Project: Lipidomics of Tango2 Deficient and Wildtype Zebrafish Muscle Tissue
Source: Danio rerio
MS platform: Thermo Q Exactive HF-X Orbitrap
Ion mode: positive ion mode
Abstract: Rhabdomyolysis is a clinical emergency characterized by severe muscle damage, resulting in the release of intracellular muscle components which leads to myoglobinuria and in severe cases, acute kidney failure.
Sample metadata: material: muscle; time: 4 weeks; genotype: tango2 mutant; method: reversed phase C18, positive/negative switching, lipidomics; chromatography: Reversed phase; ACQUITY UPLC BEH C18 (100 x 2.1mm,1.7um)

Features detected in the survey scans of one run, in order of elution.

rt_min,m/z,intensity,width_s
10.19,771.4925,5.6e6,5
10.19,763.5735,5.3e6,10
10.19,1586.1131,5.3e6,6
10.19,1515.1608,3.3e6,10
10.19,1005.4282,2.6e6,17
10.21,607.5090,2.2e7,6
10.21,603.5346,2.0e7,12
10.21,385.2740,1.6e7,6
10.21,804.5538,1.0e7,10
10.21,1485.1606,8.8e6,5
10.21,364.2612,8.3e6,6
10.21,770.5110,8.3e6,9
10.21,1583.1216,7.9e6,5
10.21,1496.0475,7.3e6,5
10.21,1452.1005,5.9e6,5
10.21,663.5349,5.2e6,9
10.21,508.2829,3.4e6,5
10.21,704.5820,3.1e6,22
10.23,1587.2152,1.7e7,6
10.23,556.5301,1.3e7,9
10.23,633.5261,9.4e6,12
10.23,1524.0959,5.1e6,6
10.23,266.2844,5.0e6,6
10.23,713.5768,2.5e6,6
10.23,390.2769,2.3e6,8
10.25,804.5917,1.2e7,14
10.25,1511.1771,1.2e7,8
10.25,1440.1024,1.1e7,6
10.25,727.5692,9.4e6,8
10.25,868.5854,8.3e6,6
10.25,1520.0722,5.1e6,7
10.25,538.5199,4.7e6,9
10.25,800.5209,4.0e6,14
10.25,690.5437,2.5e6,6
10.27,1466.1216,2.0e7,6
10.27,1492.1385,2.0e7,7
10.27,1525.1986,1.7e7,7
10.27,759.6199,9.9e6,7
10.27,790.5967,9.9e6,8
10.27,1062.0904,8.2e6,5
10.27,791.5696,8.1e6,14
10.27,1536.1882,4.6e6,5
10.27,726.5624,4.4e6,8
10.27,1560.1791,3.9e6,6
10.27,242.2480,3.5e6,5
10.30,270.3064,2.0e7,8
10.30,1518.1528,1.8e7,7
10.30,704.5569,1.0e7,8
10.30,1067.0931,1.0e7,5
10.30,259.3127,1.0e7,8
10.30,483.5268,1.0e7,8
10.30,928.6438,8.8e6,7
10.30,569.5043,8.6e6,8
10.30,218.8778,7.8e6,30
10.30,1527.2071,7.8e6,5
10.30,665.5145,7.7e6,8
10.30,1083.0654,7.0e6,5
10.30,552.5240,6.2e6,7
10.30,1550.1140,6.0e6,10
10.30,337.2739,5.9e6,8
10.30,536.5529,4.9e6,5
10.30,750.5824,4.7e6,8
10.30,494.5206,4.2e6,5
10.30,824.5438,2.4e6,9
10.30,1799.4863,2.4e6,29
10.32,682.5400,1.1e7,8
10.32,687.4964,7.8e6,7
10.32,716.5598,7.6e6,13
10.32,778.5982,7.6e6,7
10.32,1508.0684,5.5e6,5
10.32,1132.9771,5.0e6,26
10.32,819.5723,4.0e6,17
10.32,355.0701,2.6e6,18
10.32,709.4792,2.3e6,5
10.34,623.3867,2.3e7,5
10.34,788.5206,2.0e7,8
10.34,609.5247,2.0e7,7
10.34,776.5563,1.9e7,14
10.34,567.3238,6.6e6,5
10.34,635.5403,6.6e6,7
10.34,679.4489,5.9e6,5
10.34,1512.0934,5.8e6,7
10.34,739.5748,4.5e6,5
10.34,341.3052,3.4e6,7
10.34,1133.4790,3.3e6,18
10.34,728.5605,3.3e6,7
10.34,563.5765,3.0e6,5
10.34,658.5425,2.8e6,7
10.34,686.6275,2.3e6,7
10.34,383.3313,1.9e6,8
10.36,1532.0644,1.5e7,5
10.36,820.6214,1.2e7,13
10.36,790.5745,8.7e6,5
10.36,756.5906,4.9e6,5
10.36,1538.1170,4.9e6,8
10.36,804.4953,4.5e6,7
10.36,1720.4721,3.3e6,34
10.36,1515.1453,2.6e6,8
10.36,1133.3139,2.2e6,12
10.36,313.2740,2.1e6,7
10.36,665.6557,2.1e6,7
10.36,597.4884,1.8e6,5
10.39,826.6336,1.9e7,7
10.39,800.6094,1.9e7,18
10.39,882.5998,1.0e7,8
10.39,850.6308,9.9e6,13
10.39,1558.0780,8.1e6,5
10.39,629.5504,6.7e6,10
10.39,638.6093,6.0e6,8
10.39,339.2895,3.3e6,8
10.39,1540.1588,2.6e6,9
10.41,1600.1334,2.1e7,5
10.41,1602.1698,1.7e7,6
10.41,1592.1668,1.3e7,8
10.41,1626.1506,1.2e7,6
10.41,797.5094,8.7e6,8
10.41,1628.1835,8.5e6,6
10.41,1552.1733,7.3e6,8
10.41,1640.1950,6.0e6,6
10.43,742.5756,2.2e7,9
10.43,1618.1819,2.0e7,8
10.43,1632.1997,1.5e7,8
10.43,1690.1808,5.5e6,5
10.43,930.6594,4.2e6,6
10.43,208.7751,4.0e6,5
10.43,1616.1732,3.5e6,5
10.43,1613.1908,2.0e6,5
10.45,1656.1989,2.3e7,6
10.45,1477.0999,9.3e6,6
10.45,1503.1174,8.7e6,5
10.45,1576.1351,7.8e6,9
10.45,1567.1497,7.8e6,6
10.45,866.6274,4.3e6,13
10.45,540.5363,4.1e6,5
10.45,522.5256,3.6e6,6
10.45,1565.1422,3.1e6,8
10.45,641.5509,2.7e6,6
10.47,1568.1640,2.0e7,6
10.47,886.6348,1.1e7,8
10.47,1453.0977,1.0e7,6
10.47,1578.1750,6.5e6,9
10.47,315.3391,4.4e6,8
10.47,1589.1290,2.5e6,6
10.47,429.0893,1.7e6,10
10.49,613.5194,1.5e7,8
10.49,710.5615,1.5e7,6
10.49,569.5414,1.5e7,6
10.49,922.6533,1.1e7,7
10.49,668.6193,1.0e7,13
10.49,780.6338,6.6e6,17
10.49,621.5258,6.2e6,12
10.49,583.5100,5.4e6,8
10.49,886.5924,4.6e6,5
10.49,361.2739,4.2e6,6
10.49,1445.1243,4.0e6,5
10.49,268.2638,3.7e6,17
10.49,1132.4758,3.4e6,13
10.49,908.2586,2.7e6,17
10.49,343.2957,2.2e6,14
10.51,589.5198,1.3e7,8
10.51,730.5384,1.3e7,9
10.51,719.6079,1.2e7,8
10.51,563.5035,5.4e6,10
10.51,704.5247,5.0e6,8
10.51,1374.0137,4.5e6,5
10.51,884.6133,4.1e6,13
10.51,591.5352,4.0e6,9
10.51,665.6572,2.7e6,5
10.51,243.2877,2.5e6,18
10.51,682.6552,1.9e6,12
10.54,707.4917,2.0e7,7
10.54,708.5131,1.8e7,7
10.54,667.6140,1.1e7,10
10.54,701.6196,8.0e6,12
10.54,362.3267,7.6e6,10
10.54,844.5826,5.9e6,13
10.54,683.6095,4.0e6,9
10.54,858.5280,3.0e6,7
10.56,251.0469,1.6e7,7
10.56,759.5238,8.9e6,5
10.56,233.0363,4.1e6,5
10.56,555.3249,3.8e6,5
10.56,1646.4509,3.1e6,58
10.56,414.8097,3.0e6,5
10.56,429.3732,2.9e6,7
10.56,657.5464,2.9e6,8
10.56,1259.5210,2.0e6,12
10.58,846.6378,2.0e7,5
10.58,876.6105,1.0e7,5
10.58,427.8171,5.9e6,5
10.58,707.5788,5.6e6,5
10.60,1614.2096,2.4e7,7
10.60,677.5503,1.7e7,7
10.60,782.6069,1.5e7,7
10.60,1455.0031,1.1e7,5
10.60,1583.1891,1.0e7,8
10.60,755.6083,9.1e6,5
10.60,1557.1820,8.0e6,9
10.60,1562.1789,6.6e6,5
10.60,830.5111,6.2e6,8
